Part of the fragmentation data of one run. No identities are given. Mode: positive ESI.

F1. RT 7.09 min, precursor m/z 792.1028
[534.393,1.00 | 385.174,0.73 | 366.194,0.58 | 450.310,0.56 | 451.287,0.49 | 535.396,0.43 | 282.106,0.43 | 403.175,0.40 | 174.066,0.37 | 515.029,0.34 | 285.181,0.33 | 366.702,0.32 | 537.903,0.32 | 536.413,0.30]

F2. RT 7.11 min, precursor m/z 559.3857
[559.381,1.00 | 129.163,0.17 | 194.973,0.16 | 97.096,0.15 | 509.753,0.15 | 269.057,0.14 | 544.538,0.14 | 300.231,0.13 | 218.078,0.13 | 468.253,0.13 | 511.664,0.12 | 205.195,0.12 | 557.469,0.11 | 277.745,0.11]

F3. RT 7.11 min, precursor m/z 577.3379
[240.959,1.00 | 574.411,0.42 | 409.146,0.39 | 196.936,0.32 | 574.282,0.32 | 170.933,0.28 | 245.231,0.26 | 373.932,0.25 | 575.377,0.25 | 375.203,0.24 | 222.949,0.23 | 243.958,0.22 | 490.304,0.22 | 92.050,0.21]

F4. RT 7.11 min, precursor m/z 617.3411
[240.958,1.00 | 577.323,0.65 | 168.934,0.26 | 329.110,0.24 | 162.938,0.21 | 409.139,0.18 | 242.961,0.17 | 222.943,0.15 | 579.331,0.14 | 160.969,0.14 | 164.943,0.13 | 155.020,0.13 | 580.331,0.13 | 231.001,0.13]

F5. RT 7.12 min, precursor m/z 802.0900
[544.362,1.00 | 537.390,0.80 | 749.367,0.65 | 543.376,0.61 | 543.886,0.49 | 751.344,0.47 | 754.332,0.44 | 329.104,0.42 | 268.085,0.39 | 750.385,0.39 | 461.285,0.39 | 544.868,0.39 | 545.377,0.39 | 222.982,0.38]

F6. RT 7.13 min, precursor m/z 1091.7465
[577.329,1.00 | 409.148,0.75 | 579.332,0.74 | 240.959,0.72 | 578.334,0.62 | 411.143,0.43 | 580.337,0.34 | 242.954,0.27 | 410.141,0.26 | 412.143,0.18 | 581.336,0.16 | 143.014,0.10 | 413.141,0.09 | 537.386,0.08]

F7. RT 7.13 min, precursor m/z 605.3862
[537.394,1.00 | 603.416,0.21 | 287.258,0.20 | 538.396,0.19 | 546.266,0.17 | 576.243,0.17 | 484.345,0.16 | 455.251,0.15 | 329.110,0.15 | 369.216,0.15 | 162.935,0.14 | 464.294,0.14 | 539.375,0.13 | 386.157,0.13]

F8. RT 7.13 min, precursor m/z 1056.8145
[538.396,1.00 | 537.392,0.97 | 539.394,0.42 | 540.395,0.15 | 541.400,0.03 | 543.368,0.02 | 459.278,0.01 | 544.357,0.01 | 538.517,0.01 | 538.218,0.01 | 369.207,0.01 | 370.212,0.01 | 540.089,0.01 | 571.299,0.01]

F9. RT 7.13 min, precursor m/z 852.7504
[143.015,1.00 | 538.386,0.33 | 329.216,0.33 | 537.389,0.31 | 265.967,0.27 | 145.005,0.25 | 111.091,0.24 | 107.015,0.22 | 144.020,0.22 | 116.018,0.21 | 108.089,0.20 | 115.022,0.20 | 634.307,0.20 | 149.132,0.20]

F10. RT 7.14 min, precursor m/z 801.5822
[537.401,1.00 | 544.364,0.84 | 749.369,0.78 | 376.171,0.63 | 543.368,0.63 | 543.864,0.53 | 543.701,0.43 | 677.326,0.43 | 678.350,0.43 | 459.278,0.39 | 581.178,0.39 | 751.360,0.36 | 510.173,0.35 | 375.179,0.34]

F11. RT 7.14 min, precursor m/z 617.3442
[240.958,1.00 | 409.142,0.46 | 579.338,0.30 | 578.312,0.28 | 577.327,0.26 | 501.272,0.21 | 242.955,0.21 | 170.933,0.21 | 241.966,0.20 | 393.909,0.20 | 220.950,0.20 | 537.389,0.18 | 235.966,0.18 | 180.947,0.17]

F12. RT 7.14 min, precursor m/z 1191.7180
[537.394,1.00 | 538.401,0.52 | 145.970,0.14 | 338.990,0.14 | 472.889,0.13 | 539.393,0.12 | 161.015,0.12 | 210.803,0.12 | 504.021,0.12 | 537.052,0.11 | 537.569,0.11 | 520.072,0.10 | 540.408,0.10 | 81.935,0.10]

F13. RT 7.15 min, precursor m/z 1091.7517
[577.331,1.00 | 579.332,0.70 | 240.956,0.51 | 578.334,0.49 | 409.145,0.43 | 242.955,0.39 | 411.144,0.36 | 580.336,0.21 | 410.150,0.14 | 196.072,0.10 | 158.963,0.10 | 143.011,0.09 | 241.957,0.08 | 537.396,0.08]

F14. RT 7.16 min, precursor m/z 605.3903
[537.394,1.00 | 603.443,0.25 | 145.089,0.19 | 329.118,0.18 | 361.410,0.17 | 525.698,0.17 | 571.385,0.16 | 538.392,0.15 | 104.860,0.15 | 360.136,0.15 | 603.400,0.14 | 115.076,0.14 | 187.931,0.14 | 586.807,0.14]

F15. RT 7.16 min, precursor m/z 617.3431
[240.958,1.00 | 577.336,0.75 | 242.958,0.69 | 580.325,0.44 | 411.141,0.36 | 409.145,0.32 | 385.168,0.30 | 579.324,0.29 | 216.987,0.25 | 410.150,0.25 | 578.344,0.24 | 158.990,0.22 | 134.942,0.22 | 137.001,0.22]

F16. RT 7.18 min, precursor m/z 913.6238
[399.210,1.00 | 400.210,0.26 | 401.211,0.17 | 537.397,0.11 | 300.143,0.09 | 243.070,0.09 | 402.204,0.07 | 403.190,0.07 | 119.833,0.06 | 303.297,0.05 | 196.999,0.05 | 108.854,0.05 | 370.081,0.05 | 162.981,0.05]

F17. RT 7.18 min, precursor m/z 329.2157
[180.946,1.00 | 162.937,0.93 | 116.932,0.52 | 134.940,0.37 | 218.995,0.37 | 154.963,0.37 | 180.140,0.36 | 208.984,0.33 | 327.155,0.30 | 71.068,0.30 | 168.981,0.30 | 172.941,0.30 | 239.098,0.29 | 169.014,0.28]

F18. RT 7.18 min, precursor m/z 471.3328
[471.327,1.00 | 134.086,0.25 | 401.207,0.22 | 107.925,0.20 | 156.053,0.19 | 291.100,0.18 | 304.255,0.17 | 280.148,0.17 | 216.981,0.16 | 261.108,0.16 | 353.097,0.16 | 127.113,0.15 | 231.079,0.15 | 171.119,0.15]

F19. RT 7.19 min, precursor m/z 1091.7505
[577.332,1.00 | 579.333,0.77 | 578.333,0.34 | 240.957,0.30 | 409.149,0.28 | 580.331,0.24 | 411.137,0.15 | 170.940,0.13 | 412.135,0.07 | 303.339,0.06 | 329.218,0.06 | 221.928,0.06 | 348.229,0.06 | 309.895,0.06]

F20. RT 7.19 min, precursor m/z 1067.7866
[553.364,1.00 | 553.259,0.69 | 554.252,0.68 | 554.353,0.53 | 555.357,0.43 | 552.416,0.43 | 537.390,0.40 | 538.407,0.40 | 331.107,0.30 | 304.977,0.29 | 555.399,0.28 | 544.854,0.28 | 551.399,0.28 | 556.383,0.27]

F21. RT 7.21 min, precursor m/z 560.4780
[525.484,1.00 | 325.262,0.83 | 263.157,0.77 | 178.929,0.74 | 123.046,0.71 | 122.889,0.68 | 333.197,0.62 | 389.372,0.61 | 557.827,0.59 | 135.012,0.55 | 242.118,0.54 | 173.130,0.51 | 345.116,0.51 | 162.932,0.49]

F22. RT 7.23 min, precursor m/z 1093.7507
[577.330,1.00 | 579.332,0.86 | 578.336,0.36 | 240.958,0.34 | 409.143,0.33 | 580.334,0.30 | 242.954,0.22 | 411.141,0.17 | 581.338,0.09 | 241.966,0.09 | 412.147,0.08 | 577.692,0.08 | 577.417,0.08 | 410.141,0.08]

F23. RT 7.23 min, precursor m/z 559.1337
[301.062,1.00 | 116.972,0.86 | 357.347,0.86 | 407.153,0.80 | 225.219,0.78 | 285.017,0.75 | 174.092,0.71 | 174.135,0.71 | 357.071,0.69 | 333.273,0.66 | 464.393,0.66 | 150.040,0.63 | 251.154,0.59 | 107.083,0.58]

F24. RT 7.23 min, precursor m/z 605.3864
[537.402,1.00 | 603.414,0.52 | 179.123,0.36 | 529.140,0.35 | 538.401,0.35 | 162.940,0.34 | 333.026,0.32 | 535.191,0.31 | 222.011,0.29 | 539.401,0.29 | 115.108,0.27 | 563.411,0.26 | 170.979,0.25 | 218.999,0.25]

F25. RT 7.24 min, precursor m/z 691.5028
[691.497,1.00 | 128.955,0.48 | 537.394,0.47 | 174.077,0.44 | 368.899,0.41 | 397.814,0.41 | 365.212,0.40 | 688.485,0.40 | 352.891,0.38 | 262.857,0.37 | 562.391,0.37 | 222.997,0.35 | 241.118,0.35 | 621.043,0.35]

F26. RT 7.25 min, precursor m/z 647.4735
[647.471,1.00 | 537.399,0.30 | 133.089,0.26 | 372.174,0.25 | 344.140,0.24 | 417.287,0.24 | 379.238,0.20 | 563.330,0.19 | 626.784,0.18 | 601.385,0.18 | 614.389,0.18 | 421.310,0.17 | 260.115,0.16 | 117.088,0.16]

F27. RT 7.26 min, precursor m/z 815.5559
[537.394,1.00 | 538.382,0.21 | 305.137,0.18 | 539.394,0.17 | 219.179,0.14 | 297.248,0.14 | 298.178,0.14 | 301.127,0.14 | 143.014,0.13 | 540.391,0.13 | 117.088,0.12 | 430.152,0.12 | 184.890,0.11 | 301.072,0.11]

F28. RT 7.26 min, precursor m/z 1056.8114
[538.396,1.00 | 537.392,0.90 | 539.393,0.41 | 540.391,0.13 | 541.383,0.05 | 449.886,0.01 | 541.455,0.01 | 537.577,0.01 | 369.207,0.01 | 544.879,0.01 | 543.365,0.01 | 538.061,0.01]

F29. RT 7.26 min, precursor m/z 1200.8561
[537.388,1.00 | 689.263,0.23 | 685.433,0.21 | 538.389,0.20 | 686.433,0.18 | 687.255,0.18 | 539.410,0.14 | 538.008,0.14 | 680.784,0.12 | 335.894,0.11 | 561.668,0.11 | 500.074,0.11 | 403.138,0.10 | 579.952,0.10]

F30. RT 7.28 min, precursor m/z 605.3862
[603.435,1.00 | 537.397,0.76 | 538.400,0.52 | 232.961,0.32 | 234.163,0.27 | 334.014,0.19 | 150.917,0.18 | 252.958,0.18 | 223.002,0.16 | 526.441,0.15 | 517.364,0.15 | 557.276,0.15 | 367.387,0.14 | 561.235,0.14]

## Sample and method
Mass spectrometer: maXis
Dose: 10 µM
Extract: methanol
Run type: standard
Title: NIH Pharmacologically Active Library
